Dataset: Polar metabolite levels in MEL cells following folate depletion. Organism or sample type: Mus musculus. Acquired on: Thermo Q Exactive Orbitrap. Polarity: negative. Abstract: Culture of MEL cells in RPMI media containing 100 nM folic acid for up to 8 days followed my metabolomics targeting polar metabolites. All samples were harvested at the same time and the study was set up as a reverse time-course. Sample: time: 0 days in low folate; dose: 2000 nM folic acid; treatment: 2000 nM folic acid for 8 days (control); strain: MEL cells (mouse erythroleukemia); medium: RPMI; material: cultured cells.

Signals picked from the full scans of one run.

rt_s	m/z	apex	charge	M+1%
151	91.022	1.9e6	-	-
152	149.001	6.6e5	-	-
154	171.013	7.0e5	1	7
155	91.022	2.9e6	1	3
160	172.958	1.0e6	-	-
163	135.946	1.0e6	1	4
163	83.014	6.1e5	-	-
171	101.061	9.7e5	1	5
173	94.981	1.1e7	-	-
182	190.055	5.9e5	1	9
183	129.020	1.5e6	-	-
183	121.041	1.4e6	1	6
186	121.030	9.1e6	1	7
187	95.980	5.9e5	-	-
189	166.055	1.1e6	-	-
192	353.050	3.1e6	1	19
205	166.055	1.1e6	-	-
205	95.980	6.4e5	-	-
207	89.025	8.8e5	1	4
208	117.020	6.1e5	1	4
212	94.981	1.2e7	-	-
215	100.986	1.4e6	-	-
215	87.045	6.9e5	-	-
217	76.970	6.6e5	-	-
220	168.067	1.1e6	1	9
220	116.929	6.9e5	-	-
228	172.958	1.9e6	-	-
228	166.055	1.2e6	-	-
228	232.925	1.0e6	-	-
228	111.009	8.9e5	-	-
228	76.970	6.1e5	-	-
231	95.980	6.8e5	-	-
233	116.929	6.6e5	-	-
239	94.981	1.3e7	-	-
239	111.020	1.0e6	1	4
240	172.958	1.2e6	-	-
240	232.925	6.0e5	-	-
250	94.981	1.3e7	-	-
250	116.929	6.7e5	-	-
252	135.946	8.0e5	-	-
258	178.052	3.8e6	1	10
259	87.009	1.2e6	-	-
264	95.980	6.9e5	-	-
267	87.009	1.7e6	-	-
268	94.981	1.3e7	-	-
272	87.009	1.5e6	1	4
274	218.104	5.3e6	1	9
274	132.013	4.5e6	1	4
274	89.025	3.2e6	-	-
274	172.958	1.9e6	-	-
274	100.986	1.8e6	-	-
274	107.037	1.7e6	-	-
274	111.009	1.5e6	-	-
274	221.031	1.4e6	1	8
274	132.057	1.2e6	-	-
274	145.052	1.1e6	-	-
274	121.052	9.6e5	-	-
274	232.925	9.0e5	-	-
274	106.041	8.7e5	-	-
274	85.030	7.6e5	-	-
274	76.970	7.1e5	-	-
274	163.063	7.0e5	-	-
274	71.014	6.2e5	-	-
280	115.071	1.2e6	1	5
281	89.025	2.7e6	-	-
281	95.980	7.3e5	-	-
281	130.051	6.0e5	-	-
282	94.981	1.3e7	-	-
282	189.005	1.8e6	1	8
282	132.057	5.9e5	-	-
284	117.020	2.9e6	1	4
284	379.017	1.0e6	-	-
284	161.010	7.5e5	1	5
284	73.030	6.7e5	-	-
287	95.980	7.3e5	-	-
293	164.072	4.8e6	1	10
294	174.099	1.1e7	-	-
294	111.009	1.2e6	-	-
294	173.096	9.1e5	-	-
294	170.092	8.5e5	-	-
294	130.051	7.1e5	1	8
294	208.986	5.9e5	-	-
303	94.981	1.3e7	-	-
303	166.055	1.5e6	-	-
303	107.037	1.0e6	-	-
303	132.057	8.8e5	-	-
303	106.041	7.3e5	-	-
304	95.980	7.5e5	-	-
310	111.009	1.2e6	-	-
311	94.981	1.2e7	-	-
311	89.025	3.1e6	-	-
311	130.088	8.3e5	-	-
314	172.958	1.2e6	-	-
314	232.925	6.6e5	-	-
317	166.055	1.3e6	-	-
317	82.954	7.2e5	-	-
319	89.025	1.4e7	1	5
320	111.009	1.3e6	-	-
330	144.031	6.0e5	-	-
332	111.009	1.4e6	-	-
332	166.055	1.4e6	1	6
332	294.994	9.6e5	-	-
332	95.980	7.2e5	-	-
333	130.088	3.1e7	1	7
333	137.105	8.7e6	1	1
335	89.025	6.2e7	-	-
342	89.025	6.4e7	1	3
348	128.036	2.0e6	1	8
350	131.091	7.9e5	-	-
355	131.091	1.3e6	-	-
356	89.025	6.0e7	-	-
356	128.036	2.9e6	-	-
356	160.062	1.3e6	-	-
358	186.046	6.6e6	-	-
358	221.013	1.4e6	-	-
360	128.036	2.7e6	-	-
360	111.009	2.0e6	-	-
363	131.091	1.5e6	1	5
366	128.036	2.3e6	-	-
366	130.023	1.0e6	-	-
369	142.999	1.2e6	-	-
372	85.030	1.4e6	-	-
372	102.020	9.0e5	-	-
373	154.058	7.4e5	-	-
376	142.999	2.3e6	1	8
376	189.005	1.7e6	-	-
378	111.009	4.3e6	1	6
378	381.033	1.1e6	-	-
378	135.030	8.6e5	1	7
378	234.034	8.4e5	-	-
378	177.041	6.3e5	1	7
379	99.009	2.7e6	1	6
379	391.034	2.1e6	1	15
379	145.015	1.4e6	1	8
379	148.044	1.0e6	-	-
379	390.038	6.2e5	-	-
380	347.027	3.9e6	1	15
380	290.041	7.0e5	-	-
382	129.020	2.5e7	1	6
382	226.997	5.8e6	1	8
382	190.036	5.0e6	1	8
382	112.988	2.8e6	1	6
382	142.999	2.6e6	-	-
382	85.030	2.1e6	1	5
382	203.083	7.0e5	1	10
383	89.025	5.6e7	-	-
383	233.031	9.4e6	-	-
383	173.010	8.1e6	-	-
383	94.981	2.3e6	-	-
383	188.046	1.6e6	-	-
383	102.020	1.3e6	1	7
383	83.014	5.9e5	-	-
385	365.038	1.3e6	1	15
385	364.054	7.3e5	1	16
386	154.058	1.6e6	-	-
386	87.009	6.7e5	-	-
386	101.025	6.0e5	-	-
388	187.042	2.5e7	-	-
388	148.044	1.2e6	1	5
389	289.038	7.2e6	-	-
389	90.028	2.0e6	-	-
389	288.042	1.9e6	-	-
391	155.002	1.3e6	-	-
395	89.025	5.5e7	-	-
401	94.981	1.6e6	-	-
401	119.035	6.5e5	-	-
407	141.017	9.0e5	-	-
409	90.028	6.8e5	-	-
411	111.009	2.2e6	-	-
411	119.035	7.4e5	-	-
418	128.036	2.0e6	-	-
420	89.025	6.4e6	-	-
426	141.017	1.6e6	1	6
426	155.002	1.4e6	-	-
428	142.999	1.9e6	-	-
428	217.004	1.1e6	1	8
428	174.993	8.1e5	-	-
430	320.063	3.4e6	1	12
430	302.053	1.7e6	1	13
433	128.036	3.0e7	1	5
433	338.074	1.0e6	-	-
435	146.046	6.1e6	1	5
435	350.111	1.1e6	1	15
435	192.034	1.0e6	1	5
435	203.068	1.0e6	-	-
435	155.010	8.7e5	-	-
437	254.016	1.4e7	1	6
437	236.005	3.5e6	1	7
437	116.072	1.5e6	1	7
437	157.026	1.1e6	-	-
440	122.086	2.7e6	-	-
440	85.030	9.9e5	-	-
442	111.009	2.1e6	-	-
442	173.057	8.7e5	-	-
442	87.009	7.6e5	-	-
444	391.034	1.8e6	-	-
444	123.902	8.6e5	-	-
446	114.056	2.9e7	1	5
446	120.070	1.6e6	-	-
449	191.020	2.4e7	1	7
